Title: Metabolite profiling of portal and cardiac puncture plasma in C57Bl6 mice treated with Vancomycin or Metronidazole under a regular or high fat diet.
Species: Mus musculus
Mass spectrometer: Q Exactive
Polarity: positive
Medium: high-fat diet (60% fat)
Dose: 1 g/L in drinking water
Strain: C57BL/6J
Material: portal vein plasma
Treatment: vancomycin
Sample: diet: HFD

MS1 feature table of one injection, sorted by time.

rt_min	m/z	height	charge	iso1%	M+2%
5.46	205.067	3.0e6	-	-	-
5.46	155.053	7.0e5	-	-	-
5.46	81.025	2.0e5	-	-	-
5.47	708.142	1.7e6	1	36	16
5.47	248.062	4.4e5	1	12	-
5.47	312.128	3.4e5	1	11	-
5.47	697.483	2.2e5	-	-	-
5.47	451.154	1.7e5	1	21	-
5.47	226.081	1.2e6	1	11	-
5.47	222.096	7.5e5	1	10	-
5.47	181.052	6.5e5	1	7	5
5.47	112.050	2.4e5	-	-	-
5.48	126.054	1.8e5	-	-	-
5.48	151.096	7.1e5	-	-	-
5.49	214.084	2.2e5	-	-	-
5.49	402.267	2.0e5	-	-	-
5.49	81.025	2.0e5	-	-	-
5.49	774.536	1.4e6	1	49	-
5.49	780.583	8.8e5	1	47	-
5.49	204.086	8.4e5	-	-	-
5.49	140.106	2.3e5	-	-	-
5.49	86.282	2.0e5	-	-	-
5.50	772.520	1.9e5	1	53	-
5.51	762.536	2.2e5	1	35	-
5.52	788.515	2.8e5	1	62	-
5.52	83.168	1.7e5	-	-	-
5.54	372.256	1.7e5	-	-	-
5.55	792.546	2.5e6	1	43	19
5.55	724.521	2.5e6	1	49	-
5.55	344.225	2.3e6	1	15	-
5.55	790.531	1.7e6	1	49	-
5.55	549.413	1.7e5	1	27	-
5.55	327.199	3.1e5	-	-	-
5.55	333.199	2.3e5	1	25	-
5.55	74.096	2.4e6	-	-	-
5.55	360.336	1.0e6	1	25	31
5.55	136.061	3.6e5	-	-	-
5.55	428.246	3.0e5	-	-	-
5.55	387.355	2.2e5	1	24	-
5.56	206.070	2.0e5	-	-	-
5.56	668.463	2.1e5	-	-	-
5.56	387.081	1.7e5	1	26	-
5.57	80.024	1.5e6	-	-	-
5.57	782.598	9.9e5	1	45	-
5.57	267.153	5.1e5	-	-	-
5.57	388.391	4.0e5	1	35	-
5.57	85.393	2.5e5	-	-	-
5.58	74.096	2.5e6	-	-	-
5.58	385.086	2.3e6	1	16	3
5.58	83.060	7.4e5	-	-	-
5.58	84.945	2.8e5	-	-	-
5.58	84.943	1.9e5	-	-	-
5.59	639.442	1.7e5	-	-	-
5.59	754.567	2.0e6	1	50	17
5.59	750.536	1.9e6	1	49	-
5.59	762.499	2.4e5	1	74	-
5.60	728.553	7.0e5	1	46	-
5.60	186.075	2.9e5	-	-	-
5.60	342.371	1.9e5	1	28	-
5.60	474.203	2.0e5	1	31	-
5.61	83.060	6.7e5	-	-	-
5.61	726.537	5.8e5	1	43	-
5.61	738.501	2.6e5	1	47	-
5.62	771.561	2.4e5	-	-	-
5.62	700.522	5.9e5	1	41	-
5.62	702.537	3.4e5	1	34	-
5.62	719.496	1.7e5	2	73	-
5.63	80.024	1.3e6	-	-	-
5.63	276.068	3.1e5	-	-	-
5.63	745.493	3.8e5	1	51	11
5.63	610.421	1.7e5	1	19	-
5.64	307.163	2.7e5	1	18	-
5.64	368.286	1.8e5	-	-	-
5.64	742.532	2.6e6	1	49	-
5.64	366.289	5.1e5	-	-	-
5.64	758.598	4.6e5	1	52	-
5.64	82.726	2.2e5	-	-	-
5.65	185.128	4.5e5	1	11	-
5.65	173.091	3.3e5	1	8	-
5.65	516.298	1.8e5	1	31	-
5.65	581.330	3.5e5	1	38	-
5.65	760.612	2.2e5	1	45	-
5.65	730.532	1.7e5	1	33	-
5.67	730.568	1.3e6	1	46	-
5.67	226.142	2.2e5	-	-	-
5.67	74.096	2.9e6	-	-	-
5.67	718.532	1.1e6	1	42	11
5.67	732.583	5.8e5	1	48	14
5.67	348.324	2.1e5	1	25	-
5.67	690.475	1.8e5	2	66	-
5.68	716.516	2.9e6	1	45	-
5.68	83.060	5.9e5	-	-	-
5.68	354.407	4.8e5	1	33	-
5.68	677.241	3.8e5	1	39	-
5.68	571.425	2.0e5	1	39	-
5.68	704.553	2.0e5	1	45	-
5.69	270.314	1.0e6	1	18	-
5.69	519.699	1.7e5	3	82	-
5.71	214.084	2.1e5	-	-	-
5.71	391.281	2.0e5	-	-	-
5.72	496.204	3.7e5	-	-	-
5.72	340.355	1.4e6	1	24	-
5.72	122.096	3.5e5	-	-	-
5.72	496.216	3.9e5	-	-	-
5.72	254.158	3.5e5	-	-	-
5.73	223.987	2.5e5	-	-	-
5.74	468.438	4.3e5	1	28	-
5.74	374.339	3.8e5	1	29	-
5.74	130.158	1.4e6	-	-	-
5.74	361.271	5.4e5	1	27	-
5.74	262.178	3.2e5	-	-	-
5.74	621.299	2.7e5	1	32	-
5.75	80.024	1.1e6	1	12	-
5.75	157.060	4.1e5	-	-	-
5.76	81.017	2.5e6	-	-	-
5.76	335.092	3.1e5	1	17	-
5.76	256.298	1.7e5	1	19	-
5.77	80.020	4.2e5	-	-	-
5.77	417.072	1.9e5	1	21	-
5.77	365.241	1.7e5	-	-	-
5.77	80.024	1.1e6	-	-	-
5.78	368.422	2.7e6	1	27	4
5.79	440.407	7.4e5	1	33	6
5.79	312.324	3.7e5	1	21	-
5.80	112.050	4.9e5	1	3	-
5.80	258.107	4.3e5	1	15	-
5.80	124.086	3.0e5	-	-	-
5.80	615.175	2.0e5	1	42	13
5.80	346.308	1.4e6	1	23	3
5.80	80.024	1.1e6	-	-	-
5.80	517.194	3.1e5	1	7	-
5.80	214.084	2.4e5	-	-	-
5.80	286.308	1.8e5	1	23	-
5.81	516.191	1.1e6	-	-	-
5.82	80.024	9.6e5	-	-	-
5.82	166.071	7.6e5	-	-	-
5.82	270.314	2.5e5	-	-	-
5.82	228.267	9.2e5	1	17	-
5.82	342.370	9.0e5	1	24	2
5.82	173.091	5.9e5	-	-	-
5.82	259.200	1.8e5	-	-	-
5.83	416.282	1.7e5	-	-	-
5.83	163.132	6.5e5	-	-	-
5.83	340.391	5.9e5	1	23	-
5.83	593.438	2.3e5	2	58	-
5.84	388.251	2.1e6	1	16	3
5.84	372.241	1.9e5	1	35	-
5.84	171.148	5.1e5	-	-	-
5.84	198.184	4.2e5	-	-	-
5.84	358.225	1.9e5	1	31	-
5.84	136.042	1.8e5	1	9	-
5.85	166.071	2.3e6	-	-	-
5.85	203.052	5.2e5	-	-	-
5.85	188.053	2.8e5	-	-	-
5.85	214.084	2.5e5	-	-	-
5.86	603.289	1.8e5	1	32	-
5.87	258.277	6.5e5	1	17	-
5.87	186.221	2.5e5	-	-	-
5.87	272.256	1.7e5	1	19	-
5.87	500.303	1.7e5	-	-	-
5.87	139.049	1.2e6	1	7	-
5.87	472.272	7.2e5	1	23	-
5.88	312.360	5.6e5	1	25	-
5.88	242.283	3.0e5	-	-	-
5.88	337.210	2.6e5	1	20	-
5.88	87.055	2.5e5	-	-	-
5.88	277.087	2.1e5	-	-	-
5.88	244.077	7.6e5	1	8	-
5.88	300.287	5.5e5	1	20	-
5.88	328.318	2.0e5	1	28	-
5.89	211.043	2.0e5	-	-	-
5.89	200.236	1.0e6	1	16	-
5.90	318.277	2.7e5	-	-	-
5.90	169.075	2.5e5	-	-	-
5.91	80.024	9.6e5	-	-	-
5.91	302.303	3.3e5	1	20	-
5.91	271.204	2.3e5	1	19	-
5.91	173.077	2.1e5	-	-	-
5.91	212.117	1.1e6	1	14	-
5.91	139.049	3.2e5	-	-	-
5.91	430.386	2.4e5	1	32	-
5.91	314.339	1.8e5	-	-	-
5.92	245.184	1.1e6	1	12	-
5.92	348.323	6.4e5	1	26	-
5.92	246.093	2.8e5	1	9	-
5.92	570.116	1.8e6	1	30	13
5.93	323.194	2.7e5	-	-	-
5.93	226.142	2.5e5	-	-	-
5.93	560.324	2.1e5	1	23	-
5.93	284.329	5.2e5	1	21	-
5.94	216.031	1.8e6	1	9	5
5.95	230.246	1.2e6	1	16	-
5.96	331.037	4.6e5	1	11	11
5.96	615.450	2.3e5	2	63	-
5.96	144.981	2.6e6	-	-	-
5.96	231.169	2.2e6	1	11	-
5.96	369.136	2.1e5	1	18	-
5.96	402.355	1.7e5	1	28	-
5.97	146.980	1.6e6	-	-	-
5.97	278.246	3.6e5	1	19	-
5.98	474.253	2.6e5	1	17	-
5.98	172.205	2.3e5	1	17	-
5.99	339.204	5.0e5	1	23	-
5.99	314.303	2.5e5	1	24	-
6.00	113.053	2.6e5	-	-	-
6.01	218.047	1.7e6	-	-	-
6.01	150.054	1.8e5	-	-	-
6.01	460.237	1.8e5	-	-	-
6.01	509.158	9.3e5	1	19	-
6.01	100.111	2.0e5	-	-	-
6.02	282.047	3.1e5	1	16	-
6.03	231.115	6.6e5	-	-	-
6.03	630.165	3.3e5	1	36	8
6.04	353.220	1.8e6	1	23	3
6.04	463.813	4.0e5	-	-	-
6.04	469.807	3.4e5	-	-	-
6.04	182.189	2.7e5	1	16	-
6.05	465.811	9.1e5	1	13	98
6.05	202.216	6.1e5	1	15	-
6.05	186.221	4.2e5	1	14	-
6.05	625.547	2.0e5	1	33	-
6.05	584.288	1.8e5	-	-	-
6.05	355.121	1.7e5	-	-	-
6.05	773.154	6.3e5	1	42	28
6.05	96.769	3.5e5	-	-	-
6.05	195.148	3.0e5	-	-	-
6.05	139.020	2.6e5	-	-	-
6.05	391.072	2.4e5	1	42	-
6.06	409.063	1.1e6	1	13	-
6.06	611.531	2.0e5	1	41	-
6.07	425.037	4.4e5	1	22	16
6.07	145.169	2.8e5	-	-	-
6.07	145.985	2.2e5	-	-	-
6.07	302.213	2.0e6	1	17	6
6.07	245.073	3.5e5	-	-	-
6.07	157.169	1.7e5	-	-	-
6.08	139.122	3.5e5	-	-	-
6.09	319.220	2.4e5	-	-	-
6.09	100.075	2.2e5	-	-	-
6.09	597.516	1.7e5	1	55	-
6.09	81.017	1.5e6	-	-	-
6.09	228.267	1.4e6	1	17	-
6.09	250.078	9.4e5	1	11	-
6.09	124.086	4.5e5	-	-	-
6.09	87.055	2.6e5	-	-	-
6.10	202.052	5.9e5	1	10	-
6.10	183.091	2.1e5	-	-	-
6.10	143.154	2.6e5	-	-	-
6.11	432.278	1.8e6	1	21	6
6.11	102.127	8.8e5	-	-	-
6.11	101.070	4.3e5	-	-	-
6.12	300.197	1.8e6	1	17	2
6.12	430.227	7.4e5	1	21	-
6.12	171.185	4.2e5	-	-	-
6.12	437.233	2.3e5	1	18	-
6.13	300.287	3.3e5	-	-	-
6.13	274.089	3.2e5	1	12	-
6.13	254.210	1.6e6	1	17	-
6.13	228.096	9.1e5	1	11	-
6.13	118.086	6.6e5	1	6	-
6.13	455.186	2.1e6	1	19	5
6.14	628.324	4.5e5	1	35	-
6.14	136.075	2.2e5	-	-	-
6.14	173.106	1.4e6	1	11	-
6.14	124.086	5.0e5	-	-	-
6.14	245.088	3.4e5	-	-	-
6.14	206.080	3.0e5	1	14	-
6.14	390.654	1.7e5	2	51	-
6.15	150.058	1.4e6	-	-	-
6.15	516.299	1.3e6	1	25	5
6.15	521.254	2.2e5	-	-	-
6.15	173.078	2.9e5	-	-	-
6.15	292.225	2.0e5	1	25	-
6.16	276.197	2.3e5	-	-	-
6.16	152.070	1.6e5	-	-	-
6.17	124.075	4.0e5	1	10	-
6.17	544.330	2.1e5	1	27	-
6.17	360.147	3.0e5	1	12	-
6.17	101.070	4.7e5	-	-	-
6.18	365.103	2.4e6	1	15	2
6.18	127.072	4.4e5	-	-	-
6.18	286.153	2.2e5	-	-	-
6.18	100.111	2.1e5	-	-	-
6.18	150.057	2.5e6	-	-	-
6.18	274.181	1.1e6	-	-	-
6.18	91.053	2.1e5	-	-	-
6.18	132.047	1.8e5	-	-	-
6.18	123.091	1.7e5	-	-	-
6.19	232.062	2.1e6	-	-	-
6.19	474.202	6.5e5	-	-	-
6.19	86.060	6.1e5	-	-	-
6.19	344.124	2.6e5	-	-	-
6.19	144.174	2.5e5	-	-	-
6.19	546.162	6.8e5	-	-	-
6.20	103.053	1.4e6	-	-	-
6.20	167.015	2.2e6	-	-	-
6.20	78.045	7.7e5	-	-	-
6.20	247.079	6.4e5	-	-	-
6.21	343.121	1.9e6	-	-	-
6.21	118.064	1.3e6	-	-	-
6.21	91.053	7.7e5	-	-	-
6.22	208.042	1.6e6	-	-	-
6.22	77.037	8.4e5	-	-	-
6.22	78.045	1.5e6	-	-	-
6.23	131.060	7.7e5	-	-	-
6.23	144.080	1.8e6	-	-	-
6.23	123.060	1.7e6	-	-	-
6.23	159.932	1.3e6	-	-	-
6.24	417.128	3.0e6	-	-	-
6.24	107.049	1.5e6	-	-	-
6.25	331.066	2.1e6	-	-	-
6.25	639.751	2.0e6	-	-	-
6.25	207.041	1.1e6	-	-	-
6.26	639.740	1.7e6	-	-	-
6.26	246.071	1.4e6	-	-	-
6.26	159.934	1.4e6	-	-	-
6.26	91.053	7.2e5	-	-	-
6.26	120.056	6.3e5	-	-	-
6.27	408.219	6.0e5	-	-	-
6.28	216.084	9.0e5	-	-	-
6.29	127.018	1.6e6	-	-	-
6.29	143.048	1.2e6	-	-	-
6.29	130.158	8.5e5	-	-	-
6.29	751.087	7.5e5	-	-	-
6.29	204.076	4.2e5	-	-	-
6.29	400.026	2.8e5	-	-	-
6.29	108.011	2.8e6	-	-	-
6.29	127.021	2.7e6	-	-	-
6.29	773.070	1.3e6	-	-	-
6.29	195.122	1.2e6	-	-	-
6.30	503.058	1.4e6	-	-	-
6.30	523.045	1.2e6	-	-	-
6.30	139.122	4.6e5	-	-	-
6.30	246.071	1.8e5	-	-	-
6.31	398.030	1.7e6	-	-	-
6.31	239.147	5.1e5	-	-	-
6.31	309.179	4.8e5	-	-	-
6.31	252.033	4.0e5	-	-	-
6.31	129.020	3.5e5	-	-	-
6.31	96.371	1.8e5	-	-	-
6.31	273.017	7.5e5	-	-	-
6.31	221.091	4.3e5	-	-	-
6.32	108.011	2.3e6	-	-	-
6.32	286.272	6.1e5	-	-	-
6.32	319.109	6.1e5	1	14	-
6.32	333.124	5.1e5	-	-	-
6.32	83.060	4.9e5	-	-	-
6.32	648.058	2.4e5	-	-	-
6.32	391.281	2.2e5	-	-	-
6.32	525.041	2.1e5	-	-	-
6.32	128.070	2.0e5	-	-	-
6.32	189.029	1.9e5	-	-	-
6.32	198.184	5.0e5	-	-	-
6.32	122.096	3.1e5	-	-	-
6.32	457.310	3.0e5	-	-	-
6.32	341.081	3.0e5	-	-	-
6.32	103.053	2.4e5	-	-	-
6.32	80.020	2.1e5	-	-	-
6.32	87.055	2.0e5	-	-	-
6.32	294.998	2.0e5	-	-	-
6.32	171.079	1.8e5	-	-	-
6.33	144.981	8.6e5	-	-	-
6.33	199.041	2.1e5	-	-	-
6.33	230.063	1.8e5	-	-	-
6.33	169.985	9.1e5	-	-	-
6.33	467.295	2.4e5	-	-	-
6.33	126.054	2.2e5	-	-	-
6.33	111.091	2.1e5	-	-	-
6.34	158.026	9.7e5	-	-	-
6.34	256.174	1.8e5	-	-	-
6.34	102.127	1.2e6	-	-	-
6.34	173.164	8.3e5	1	10	-
6.34	257.094	3.7e5	-	-	-
6.34	141.065	3.4e5	-	-	-
6.34	135.101	3.2e5	-	-	-
6.34	141.000	3.1e5	-	-	-
6.34	145.169	2.9e5	-	-	-
6.35	143.154	2.7e5	-	-	-
6.35	605.918	1.9e5	2	61	-
6.35	476.304	1.8e6	1	22	5
6.35	132.101	4.7e5	-	-	-
6.35	481.309	2.3e5	-	-	-
6.35	166.085	2.0e5	-	-	-
6.36	327.065	2.6e6	1	13	-
6.36	423.269	1.2e6	1	23	-
6.36	365.103	3.1e5	1	15	-
6.36	240.179	2.7e5	-	-	-
6.36	438.295	3.0e5	-	-	-
6.37	151.096	5.9e5	-	-	-
6.37	349.119	1.9e5	-	-	-
6.37	204.057	8.6e5	-	-	-
6.37	360.147	2.9e5	-	-	-
6.37	481.259	2.8e5	-	-	-
6.37	259.073	2.7e5	-	-	-
6.37	255.078	2.3e5	-	-	-
6.37	103.053	2.1e5	-	-	-
6.38	500.272	2.5e5	-	-	-
6.38	191.081	1.7e5	-	-	-
6.38	130.060	1.7e5	-	-	-
6.38	478.290	2.7e6	1	29	-
